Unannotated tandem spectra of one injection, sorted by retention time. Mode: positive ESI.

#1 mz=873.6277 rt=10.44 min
major (above 10% of base peak):
226.9531 559.5168 560.5193
minor (below 10%):
87.0441 158.9619 227.9543 333.0991 336.9279 337.1024 339.1547 362.9227 363.9260 430.9119 498.9010 561.5209 562.5254 566.8939 702.8605 707.1831 803.5477 825.8759 843.5603 849.5826 850.4221 850.5602 870.1022 871.3502 871.5837

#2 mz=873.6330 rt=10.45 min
major (above 10% of base peak):
226.9502 430.9131 559.5195 560.5248 561.5240
minor (below 10%):
125.0881 158.9654 226.9194 294.9358 337.1003 431.9269 498.8941 499.9001 559.3319 561.4845 566.8907 634.8510 703.6417 803.5487 821.0677 837.0646 843.5533 845.0742 849.5776 850.0889 864.5801 870.2738 870.5934

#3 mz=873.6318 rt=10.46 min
major (above 10% of base peak):
559.5165 560.5207
minor (below 10%):
158.9621 162.9975 226.9507 230.9812 294.9367 337.1061 339.1344 362.9248 430.9149 498.9054 557.4047 559.2142 559.4274 560.3973 561.5258 562.4623 562.5137 566.8822 567.8987 598.8257 634.8718 735.6394 803.2250 849.5750 850.0895 871.6232

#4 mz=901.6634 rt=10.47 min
major (above 10% of base peak):
158.9642 226.9498 362.9225 365.1289 559.5185 560.5191 561.5172 899.6187 899.9532
minor (below 10%):
200.9538 294.9409 295.9368 325.8913 366.1372 367.1361 430.9111 556.8059 559.4008 566.8892 587.5515 634.8732 702.8726 770.8541 802.8788 879.9214 880.2756 898.9379 900.1160

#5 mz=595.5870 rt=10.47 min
major (above 10% of base peak):
90.9760 158.9613 226.9501 284.9109 294.9409 362.9242 394.8911 430.9097 537.5397 593.3831 593.5997 595.5877
minor (below 10%):
120.9876 132.9854 256.9585 283.2800 299.9818 323.0167 326.0355 331.1715 332.2252 337.1031 347.1881 362.9918 404.2930 469.2399 477.3647 537.4755

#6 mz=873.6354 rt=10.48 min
major (above 10% of base peak):
226.9507 559.5135 560.5166
minor (below 10%):
158.9635 228.9559 337.1056 338.1046 362.9274 430.9133 498.9012 560.4684 561.5295 566.8935 567.8987 598.8185 634.8680 702.8633 803.5558 819.0999 820.9012 843.5331 844.0636 849.5745 850.5938 855.9079 860.2562 870.0987 871.0729

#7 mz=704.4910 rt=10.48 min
major (above 10% of base peak):
87.0452 158.9649 226.9518 258.1619 362.9231 365.1346 430.9099 498.9030 566.8894
minor (below 10%):
294.9374 431.9177 431.9924 498.8683 690.4561 700.5061 701.4673 702.2345 702.8716

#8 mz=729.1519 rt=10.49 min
major (above 10% of base peak):
226.9502 685.4389 686.4413 687.4426 705.4731 705.7991 706.1455 706.4835 706.8148 707.4890 727.4731
minor (below 10%):
158.9635 218.9212 337.1049 526.8256 526.9355 592.7921 686.6257 698.4623 704.4402 706.3735 707.1580 713.5490 725.1515 725.4118 725.5013 726.1635 726.5880

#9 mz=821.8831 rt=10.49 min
major (above 10% of base peak):
158.9655 226.9526 498.9026 802.8791 803.2269 803.5666 803.8852 820.2402 821.8822
minor (below 10%):
90.9806 201.1277 227.9565 316.2032 343.2153 393.7326 515.8928 559.5152 686.4299 705.4698 740.3794 756.5003 785.5164 786.0187 786.5117 791.5458 802.2650 804.2053 811.7163

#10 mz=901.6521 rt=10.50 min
major (above 10% of base peak):
226.9509 362.9211 430.9167 559.5150 560.5222 899.6189 899.9575
minor (below 10%):
158.9666 227.9585 242.2809 294.9348 320.8860 365.1366 418.2437 419.9175 431.9182 477.2513 561.5109 588.5469 634.8677 679.5527 696.8803 879.0637 879.1057 879.5928 899.2665 899.8834 900.1497

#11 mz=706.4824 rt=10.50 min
major (above 10% of base peak):
226.9501 706.4841
minor (below 10%):
81.0327 87.0449 158.9623 229.1416 294.9356 362.9226 365.1316 366.1340 430.9131 431.9158 498.8987 545.3606 686.1224 686.8024 687.4760 703.4603 703.6542 703.8121 704.1617 704.4789 704.8235 704.9708

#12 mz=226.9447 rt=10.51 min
major (above 10% of base peak):
90.9761 158.9637
minor (below 10%):
83.0880 97.1032 100.0744 111.1115 144.1017 159.9629 172.0984 210.1458

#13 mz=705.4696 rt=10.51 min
major (above 10% of base peak):
226.9511 362.9243 430.9124 705.4701
minor (below 10%):
90.9777 158.9615 175.1343 203.1274 247.8286 294.9384 359.2005 363.9205 365.1356 422.2625 431.9163 498.8908 566.8973 622.4179 669.4290 686.1196 703.8729

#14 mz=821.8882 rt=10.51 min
major (above 10% of base peak):
158.9633 226.9520 430.9178 785.5088 802.8856 803.1141 803.2234 803.5604 803.8870 819.9013 821.8884
minor (below 10%):
243.9407 270.9825 306.2181 352.9011 370.2236 374.2520 379.9138 414.2537 601.8423 677.4521 707.8860 764.2932 770.2015 803.3654 804.2375 806.5663 820.1769

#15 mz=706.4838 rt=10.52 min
major (above 10% of base peak):
226.9503 706.4845
minor (below 10%):
87.0450 90.9790 158.9628 175.1288 200.9511 227.9538 267.1893 337.1071 362.9219 365.1318 366.1402 430.9132 432.9220 498.8976 566.8897 621.4190 690.4749 699.1429 703.8154 704.1548 704.4916 704.8351 704.9688

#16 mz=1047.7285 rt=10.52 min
major (above 10% of base peak):
226.9496 1047.7222
minor (below 10%):
87.0444 306.9692 336.9276 337.1083 362.9256 366.9389 385.8981 430.9070 437.8747 498.8918 502.9189 634.8818 647.4105 702.8544 828.5646 936.4827 1017.6908 1018.2151 1023.7132 1024.2157 1024.7157 1025.7517 1044.2272 1044.7545 1045.2418 1045.7725

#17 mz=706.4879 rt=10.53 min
major (above 10% of base peak):
706.4857
minor (below 10%):
87.0464 90.9760 158.9629 175.1299 226.9518 227.9571 294.9402 337.1074 362.9311 365.1365 366.1431 430.9139 431.9161 498.8959 686.1244 686.8328 703.9247 704.1492 704.4628 704.8292 704.9647

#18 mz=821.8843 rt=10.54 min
major (above 10% of base peak):
158.9628 226.9535 430.9138 786.0161 802.8953 803.2297 803.5526 803.8979 821.8905
minor (below 10%):
162.9961 253.1420 334.2032 339.9409 348.9852 494.8850 515.8875 685.4399 753.1065 785.5066 785.6284 786.5146 793.5245 801.9322 803.1283 803.9801 804.2296 810.9033 817.6854

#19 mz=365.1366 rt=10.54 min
major (above 10% of base peak):
90.9759 158.9641 226.9512 365.1369
minor (below 10%):
91.9782 108.9936 118.9708 159.9707 162.9954 176.9067 182.1165 224.9760 226.8226 226.9049 227.9564 227.9837 228.9616 294.9336 296.9870 298.9614 299.1283 305.2007 319.0532 344.9208 363.3250

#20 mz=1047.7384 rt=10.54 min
major (above 10% of base peak):
226.9523 1047.7261
minor (below 10%):
158.9635 175.1719 243.9438 298.9684 362.9283 378.9262 430.8767 430.9264 432.9054 437.8740 445.2325 502.9270 598.8454 703.8774 967.9827 981.9951 1011.7312 1018.1847 1023.6683 1024.1929 1024.6799 1025.7091 1025.7478 1027.7151 1044.2365 1045.6508

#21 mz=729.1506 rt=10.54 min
major (above 10% of base peak):
226.9514 685.4330 686.4435 687.4508 705.4738 705.8026 706.1425 706.4832 706.8213 707.1558 707.4945 725.4848 725.5912 726.1559 727.4775
minor (below 10%):
90.9749 218.9138 337.1059 362.9277 524.8166 568.3939 705.4076 706.0434 707.8313 725.1526 725.8250 726.5946 726.7792

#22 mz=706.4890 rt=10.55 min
major (above 10% of base peak):
226.9503 706.4858
minor (below 10%):
90.9772 158.9650 244.1626 294.9384 298.9762 331.2051 362.9282 363.9213 365.1392 366.1378 430.9127 431.9181 663.4311 690.4799 703.7769 704.4794 704.8313 704.9698

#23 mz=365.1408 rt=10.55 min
major (above 10% of base peak):
90.9768 158.9639 226.9509 365.1355
minor (below 10%):
92.9807 129.9749 134.9894 160.9585 161.0197 162.9915 182.8923 223.0086 227.9562 255.1323 259.1290 298.9619 305.1537 307.1090 362.2459 363.1590 363.2407

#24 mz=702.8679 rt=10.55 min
major (above 10% of base peak):
158.9640 226.9508 362.9300 430.9136 498.8969 566.8881 698.9656 699.4632 699.9619
minor (below 10%):
81.0313 101.0938 244.1655 294.9403 371.2495 409.7650 431.9252 467.2948 503.3195 525.3469 583.3917 669.4407 699.9049 700.4694

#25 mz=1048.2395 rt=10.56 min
major (above 10% of base peak):
226.9492 1046.7084 1048.2299
minor (below 10%):
228.9576 243.9505 343.2076 362.9249 363.9246 430.9146 431.9059 434.9443 441.9525 462.8709 534.3354 816.5743 821.5402 840.8532 907.6869 971.3594 1012.1685 1023.7267 1024.1954 1024.7534 1044.2145 1045.2236 1046.0150 1046.4624 1046.5433

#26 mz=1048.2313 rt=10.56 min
major (above 10% of base peak):
226.9519 1046.7029 1048.2336
minor (below 10%):
158.9642 227.9525 272.0103 337.1044 362.9235 420.8580 430.9120 431.9084 453.1920 472.9140 498.9015 770.8541 960.1435 966.1577 1017.7000 1018.7188 1023.7076 1024.1964 1024.7103 1043.8198 1044.2297 1045.2418 1045.7538 1046.2896 1046.6163

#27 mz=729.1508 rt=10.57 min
major (above 10% of base peak):
226.9510 685.4351 686.4399 705.4660 706.1534 706.4848 706.8204 707.1628 725.4802 725.8310 727.4736
minor (below 10%):
158.9650 184.8861 218.9213 362.9266 420.8857 546.3635 687.4432 701.9938 703.4648 705.8043 707.4965 707.7974 709.7296 725.1542 725.5963 726.5084 726.6105

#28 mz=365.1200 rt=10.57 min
major (above 10% of base peak):
90.9766 158.9630 226.9512 363.2439
minor (below 10%):
80.9399 91.9807 92.9822 108.9877 129.9862 138.1385 158.9171 159.9685 162.9717 163.1088 183.1869 184.8869 226.9057 227.9477 228.9963 243.1029 257.1424 323.1768 357.0387 358.8978 363.1391 363.1801 363.2829

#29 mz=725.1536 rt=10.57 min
major (above 10% of base peak):
226.9514 685.4382 686.4401 687.4264 706.1559 706.4876 706.8148 707.1555 725.1571
minor (below 10%):
126.0948 158.9631 213.1147 216.9213 271.1554 320.8666 352.9153 377.9856 439.2187 655.1220 685.3223 685.3560 705.8138 706.2112 710.2563 721.4854 721.5232 722.5027 723.5092

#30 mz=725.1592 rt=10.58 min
major (above 10% of base peak):
226.9546 685.4384 686.4342 706.1514 706.4824 706.8206 707.1598 725.1570
minor (below 10%):
216.9199 217.0819 430.9110 685.1205 685.2901 685.3546 686.3736 687.4371 704.9680 705.4758 705.7398 705.7870 719.4325 721.5081 721.7624 721.9836 722.5209 723.4677 723.5114 723.5523

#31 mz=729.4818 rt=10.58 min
major (above 10% of base peak):
158.9659 685.4388 686.4393 687.4502 705.7983 706.1478 706.4896 706.8198 707.1569 725.8303 726.1616 727.4750
minor (below 10%):
226.9507 281.0106 287.0174 430.8570 430.9116 675.9965 705.4623 706.3004 707.4916 708.2166 725.5051 725.5898 726.4951 726.6129 727.3630 727.6230

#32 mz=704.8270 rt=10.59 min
major (above 10% of base peak):
158.9649 226.9527 362.9214 365.1336 430.9125 498.9023 566.8884
minor (below 10%):
90.9770 117.0896 162.9948 186.1254 227.9576 255.1553 586.5270 634.8817 669.4329 681.4699 701.4868 704.8337

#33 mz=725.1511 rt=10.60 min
major (above 10% of base peak):
685.4385 686.4415 706.1481 706.4826 706.8242 725.1465
minor (below 10%):
216.9229 226.9530 337.1053 379.9208 412.9388 545.3655 687.4469 705.4548 705.8041 707.1425 707.4901 721.5045 721.5811 721.9745 722.2348 722.5156 723.5015 723.5841

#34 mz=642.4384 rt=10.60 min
major (above 10% of base peak):
226.9484 575.0020 639.4080 639.6174 640.4071 640.9115 642.4442
minor (below 10%):
100.0441 131.0060 162.9995 168.0748 216.9269 261.8437 263.1596 266.9503 355.2239 357.8971 362.9293 368.8784 434.9574 516.8550 597.7388 608.1643 617.9028 638.6973 639.5503 639.8540 640.6255

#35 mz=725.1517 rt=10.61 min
major (above 10% of base peak):
226.9508 685.4356 686.4353 706.1465 706.4860 706.8236 707.1531 725.1514
minor (below 10%):
158.9598 252.8710 298.9752 313.2029 430.9297 684.7227 685.2488 685.3109 686.3494 687.4559 688.4429 705.4849 705.7984 706.5467 707.4942 709.8246 721.4839 721.5162 722.5010 723.4975

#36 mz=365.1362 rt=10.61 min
major (above 10% of base peak):
90.9770 158.9640 226.9511 365.1359
minor (below 10%):
149.0195 159.0468 161.0147 162.9934 163.0699 164.0791 179.0318 184.8739 218.2264 219.1373 227.9528 228.9459 237.1526 243.0998 253.8674 298.9749 362.9431 363.2434

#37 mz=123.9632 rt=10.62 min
major (above 10% of base peak):
83.0598 123.9631

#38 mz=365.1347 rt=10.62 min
major (above 10% of base peak):
90.9768 158.9643 226.9498 365.1363
minor (below 10%):
87.0476 91.9801 105.0317 108.9909 162.9908 163.0344 184.8796 191.1035 200.0081 226.8712 226.9213 227.9554 228.9568 229.0009 230.9811 296.0394 296.9926 299.1670 318.0061 360.4326 363.1738 363.2390 363.2754

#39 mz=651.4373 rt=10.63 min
major (above 10% of base peak):
158.9636 226.9507 337.1040 338.1101 447.9058 648.4390 651.4458
minor (below 10%):
147.9230 177.0108 200.9498 242.9235 243.9408 294.9447 311.2994 311.9256 338.0723 339.0985 362.9355 430.9225 444.9331 583.0070 624.9465 647.7693 647.8960 648.1094 648.7831 649.1179 649.4341

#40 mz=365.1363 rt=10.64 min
major (above 10% of base peak):
90.9763 158.9627 226.9508 365.1368
minor (below 10%):
92.9803 163.0759 184.8868 188.1563 229.0137 230.9850 238.0687 243.1088 252.8725 279.1050 295.0139 295.1623 296.9893 299.1652 319.0957 319.2268 322.9680 341.8139 343.6615 362.2425 363.1090 363.2359

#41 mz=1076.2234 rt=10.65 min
major (above 10% of base peak):
158.9610 226.9509 362.9289 430.9077 770.8564 1047.7141 1076.2230
minor (below 10%):
228.9511 294.9378 337.1010 350.0278 401.0338 402.4651 411.2867 431.9047 498.8923 568.8458 634.9112 702.8578 840.9322 906.8186 938.7687 1024.2101 1048.2208 1053.2477 1068.9077 1073.2585 1074.5802

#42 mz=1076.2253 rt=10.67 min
major (above 10% of base peak):
226.9494 362.9265 430.9101 1076.2235
minor (below 10%):
158.9581 337.1144 357.1964 498.9017 566.8856 702.8734 770.8561 838.8516 870.8057 896.8549 906.8204 936.8681 941.3436 957.3080 1038.7322 1045.4628 1046.7014 1047.7008 1047.7461 1053.2330 1053.6974 1069.5969 1073.2500 1073.7499

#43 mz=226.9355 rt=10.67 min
major (above 10% of base peak):
90.9761 158.9624
minor (below 10%):
83.0852 132.0026 144.1001 167.1766 176.9780 182.8918 184.2051 185.2077 223.0115 225.1905

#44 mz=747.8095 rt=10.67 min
major (above 10% of base peak):
90.9750 135.0009 158.9608 200.9511 213.1211 216.9194 226.9521 336.9233 352.8993 437.1907 710.3727 724.0298 724.8117 725.1511 725.4792 725.8165 726.1597 726.4871 726.5267 726.8488 744.1672 744.4910 744.8313 745.4987 745.8358
minor (below 10%):
226.9200 498.9263 726.2709

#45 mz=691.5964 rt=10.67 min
major (above 10% of base peak):
90.9753 134.9892 158.9635 216.9163 226.9465 242.2913 283.0613 285.1205 297.1696 311.2809 321.2385 322.2331 349.0259 365.1268 365.2438 404.2432 420.8854 422.8813 430.9117 607.3700 667.1100 667.4479 667.4816 688.1324 688.8581 689.4452 689.5031 691.5953

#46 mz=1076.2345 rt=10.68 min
major (above 10% of base peak):
226.9507 362.9275 430.9095 1076.2239
minor (below 10%):
117.0884 158.9622 159.8931 228.9650 256.9573 265.9619 336.9157 422.8920 498.9063 634.8732 648.6115 702.8759 768.5166 770.8562 838.8318 1046.6887 1047.1526 1048.2192 1052.7311 1053.2166 1053.7297 1073.2684 1073.7291 1074.2521

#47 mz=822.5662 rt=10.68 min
major (above 10% of base peak):
101.0727 226.9509 362.9266 515.8713 802.8844 803.2235 803.5434 803.8188 803.8822 820.2315 820.5615 821.0625 822.5678
minor (below 10%):
158.9600 200.9601 216.9220 294.2036 331.2090 372.3004 785.5120 786.0027 801.7909 801.8931 804.4803 804.5996 805.5203 806.5377 819.0834

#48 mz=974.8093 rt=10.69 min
major (above 10% of base peak):
158.9650 216.9218 226.9519 294.9379 362.9209 430.9143 566.8878 634.8665 702.8602 770.8368
minor (below 10%):
173.0762 200.9508 227.9472 268.9610 337.1030 383.9597 498.8988 500.9357 585.0156 588.8750 703.8735 729.9456 772.1115 838.8428 906.8211 970.6243 972.3143 972.6491

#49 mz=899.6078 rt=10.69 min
major (above 10% of base peak):
226.9490 362.9231 430.9145 488.8611 498.9074 559.5190 587.5414 634.8760 760.8272 878.5966 879.9322 880.2674 896.3853 896.9915
minor (below 10%):
90.9808 158.9595 284.9599 354.8951 356.9019 497.0488 528.8850 588.5494 608.8773 879.0690 879.4996 881.5931 883.9264 886.6021

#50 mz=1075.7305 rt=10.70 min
major (above 10% of base peak):
226.9491 362.9245 430.9156 1052.7441 1075.7230
minor (below 10%):
87.0437 227.9542 243.9489 294.9365 336.9143 498.9043 566.8726 566.8942 634.8819 702.8669 770.8528 838.8377 870.7630 906.8333 916.4037 940.8050 995.2026 1010.6312 1046.6912 1047.1969 1047.7489 1054.7041 1073.7643

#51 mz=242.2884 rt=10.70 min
major (above 10% of base peak):
242.2845
minor (below 10%):
75.0990 85.1003 87.9749 90.9736 126.0910 128.1495 153.1128 172.9762 173.0770 175.0331 221.1241

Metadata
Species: Homo sapiens
Mass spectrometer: maXis
Material: feces
Dataset: Danone fermentation study
Repository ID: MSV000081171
